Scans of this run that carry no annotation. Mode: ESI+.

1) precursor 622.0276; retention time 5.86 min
strong (>30%): 622.029
medium (5-30%): 125.991 247.924 415.964 539.999 575.268 575.296 603.286 620.315
weak (<5%): 204.971 229.150 263.098 275.955 337.233 381.254 415.867 475.984 484.234 490.028 594.045 613.792 620.399

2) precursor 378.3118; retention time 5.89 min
strong (>30%): 305.295 378.311
medium (5-30%): 94.922 129.040 195.119 210.977 221.139 235.119 238.250 243.207 271.144 279.223 304.066 306.292 312.954 329.050 332.301 333.314 334.139 335.317 341.053 376.709

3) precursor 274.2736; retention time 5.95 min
strong (>30%): 256.264 274.275
medium (5-30%): 96.072 97.097 109.098 145.103 160.087 163.113 169.106 178.171 183.174 226.254 238.249 257.283 259.080 259.134 270.228 272.122
weak (<5%): 210.165 212.237

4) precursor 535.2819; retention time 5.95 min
strong (>30%): 85.030 119.083 145.050 147.064 187.149 275.177 275.201 309.119 393.357 423.361 424.364
medium (5-30%): 101.022 129.054 141.018 142.024 145.100 159.028 191.175 207.171 275.697 441.373 532.808

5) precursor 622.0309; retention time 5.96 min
strong (>30%): 622.029
medium (5-30%): 245.931 248.917 279.034 397.236 413.977 540.005 573.062 608.419 619.398
weak (<5%): 199.078 288.936 288.985 302.279 307.075 393.971 536.284 550.407 559.310 584.336 602.318 607.371

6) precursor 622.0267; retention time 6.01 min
strong (>30%): 622.027
medium (5-30%): 103.041 159.117 161.094 162.016 184.074 184.234 187.098 212.905 245.938 268.921 269.940 350.201 352.935 413.966 449.155 455.986 495.991 504.321 541.022 619.384 619.422

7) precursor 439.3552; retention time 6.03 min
strong (>30%): 437.193 439.359
medium (5-30%): 119.084 121.102 135.117 145.098 157.100 171.121 175.144 187.152 194.062 205.192 213.162 234.152 247.162 255.213 259.198 394.325 395.036 420.780 421.353 422.358

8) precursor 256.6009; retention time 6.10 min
strong (>30%): 107.084 135.077 245.091 254.102
medium (5-30%): 108.082 119.083 133.067 134.074 145.969 178.058 187.047 190.059 191.015 200.989 207.001 225.018 227.175 235.072 236.083 244.067 245.738 252.042

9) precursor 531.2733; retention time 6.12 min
strong (>30%): 119.085
medium (5-30%): 118.087 120.089 133.064 263.126 397.203 531.273
weak (<5%): 135.080

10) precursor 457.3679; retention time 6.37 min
strong (>30%): 161.131 381.313 409.345 421.350 439.364 457.370
medium (5-30%): 95.086 111.082 135.119 147.117 163.150 169.115 175.147 191.174 193.157 219.176 261.220 399.323 437.346 440.357 455.295 455.323

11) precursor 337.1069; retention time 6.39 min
strong (>30%): 337.107
medium (5-30%): 98.977 148.120 175.215 199.028 199.146 202.036 222.061 230.996 231.173 236.067 240.000 251.982 271.077 283.092 285.114 297.139 315.670 319.233 320.931 329.800 335.292

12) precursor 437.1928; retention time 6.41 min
strong (>30%): 299.257 437.193
medium (5-30%): 300.262
weak (<5%): 297.240

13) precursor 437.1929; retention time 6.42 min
strong (>30%): 299.257
medium (5-30%): 300.259 437.194

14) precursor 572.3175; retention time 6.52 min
strong (>30%): 158.080 299.256 518.285 572.322
medium (5-30%): 122.058 140.068 176.091 184.074 220.033 294.068 300.258 301.267 500.278 501.281 519.296 520.288 554.317 569.277 570.209 570.276
weak (<5%): 422.267 569.363

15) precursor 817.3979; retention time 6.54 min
strong (>30%): 361.037 817.401
medium (5-30%): 203.015 205.197 241.030 362.041 379.045 439.353 815.380
weak (<5%): 123.116 189.162 191.181 199.020 215.175 259.041 413.020 440.364 813.451

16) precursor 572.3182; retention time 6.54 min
strong (>30%): 158.080 299.256 518.287 572.319
medium (5-30%): 95.087 122.059 140.069 176.091 184.077 220.036 238.047 269.268 294.079 300.264 416.163 485.918 500.280 519.294 528.805 536.309 561.740 570.296

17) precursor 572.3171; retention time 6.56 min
strong (>30%): 158.080 299.255 300.262 518.293 572.322
medium (5-30%): 121.102 122.058 140.069 158.049 176.093 220.035 299.207 500.283 501.273 519.290 519.327 536.293 537.291 552.321 553.297 554.310 570.371

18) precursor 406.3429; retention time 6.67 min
strong (>30%): 406.344
medium (5-30%): 333.327 360.339 362.351
weak (<5%): 136.087 262.101 277.978 305.178 333.291 334.295 334.322 335.310 345.327 360.282 361.346 363.356 367.730 386.325 404.238 404.276 404.331 404.732

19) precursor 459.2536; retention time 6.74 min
strong (>30%): 299.258 419.220 453.194 459.253
medium (5-30%): 95.083 111.081 136.932 154.941 190.963 262.187 308.944 326.954 339.254 364.968 401.214 428.724 435.177 437.729 438.334 439.354 456.363 457.369

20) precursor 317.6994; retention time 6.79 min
strong (>30%): 306.193 306.697
medium (5-30%): 97.991 119.084 121.104 191.099 219.132 229.146 232.107 238.149 243.166 248.137 256.160 262.136 291.161 296.003 296.179 303.680 311.055 315.196 315.220 315.696

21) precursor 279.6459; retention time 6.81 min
strong (>30%): 81.071 86.099 95.086 104.105 113.068 124.999 135.082 149.023 184.053 184.073 187.057 190.965 216.984 238.142 240.094 245.116 249.106 250.105 262.144 268.084
medium (5-30%): 162.924 179.011

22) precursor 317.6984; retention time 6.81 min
strong (>30%): 247.154 306.192 315.192
medium (5-30%): 116.009 135.117 167.090 170.830 214.007 220.003 223.142 224.138 229.141 238.149 256.152 265.161 291.112 295.102 295.681 296.683 303.688 308.705 316.198

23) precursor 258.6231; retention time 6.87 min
strong (>30%): 136.930 172.952 190.964 196.038 228.978 246.990
medium (5-30%): 101.065 137.028 138.927 154.941 164.007 168.022 173.139 187.035 193.106 206.039 215.979 221.051 235.000 235.827 240.231 247.138

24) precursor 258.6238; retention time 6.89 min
strong (>30%): 136.931 154.939 172.951 210.970 228.975
medium (5-30%): 118.917 147.116 154.916 165.087 167.141 180.971 190.971 194.971 217.034 217.098 223.119 233.068 238.959 240.227 243.209 244.102 251.992

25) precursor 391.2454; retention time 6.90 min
strong (>30%): 391.246
weak (<5%): 95.017 95.083 130.086 137.059 149.024 177.001 177.081 203.172 219.031 223.212 263.239 273.035 282.280 307.186 313.172 326.239 329.253 355.169 358.227 370.192 372.218

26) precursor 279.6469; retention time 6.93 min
strong (>30%): 184.072
medium (5-30%): 104.110 112.992 125.001 136.929 149.012 150.038 154.942 161.131 162.946 163.015 167.038 180.958 190.963 198.965 210.960 216.995 224.100 228.977 238.189 251.880 258.034

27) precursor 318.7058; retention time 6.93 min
strong (>30%): 307.198 307.698
medium (5-30%): 119.086 153.090 248.159 257.164 266.175 287.192 295.691 298.186 304.691 308.201 308.697 316.206 316.709
weak (<5%): 107.087 121.104 149.134 161.133 204.104 241.196 298.213

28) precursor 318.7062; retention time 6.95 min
strong (>30%): 307.200
medium (5-30%): 135.115 215.175 239.155 248.156 257.167 266.171 275.172 286.688 295.689 304.691 307.699 308.202 309.185 316.200 317.205
weak (<5%): 116.002 307.157

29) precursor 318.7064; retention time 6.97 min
strong (>30%): 307.198 307.698
medium (5-30%): 115.999 119.087 189.162 230.155 239.155 241.196 248.158 257.165 258.170 266.171 275.177 286.688 295.691 296.188 304.697 305.694 308.198 316.201 316.709 318.706

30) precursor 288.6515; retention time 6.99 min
strong (>30%): 81.070 93.072 113.051 118.917 165.031 173.996 196.931 214.948 232.951 237.990 240.106 243.022 267.108 287.129
medium (5-30%): 104.111 154.940 163.021 172.951 181.021 184.064 198.078 219.060

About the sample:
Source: Mus musculus
Mass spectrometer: Bruker impact HD (Q-TOF)
Time: embryonic day 17.5
Material: feces
Title: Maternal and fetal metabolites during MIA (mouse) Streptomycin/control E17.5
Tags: microbiome, fetomaternal, pregnancy, antibiotics
Repository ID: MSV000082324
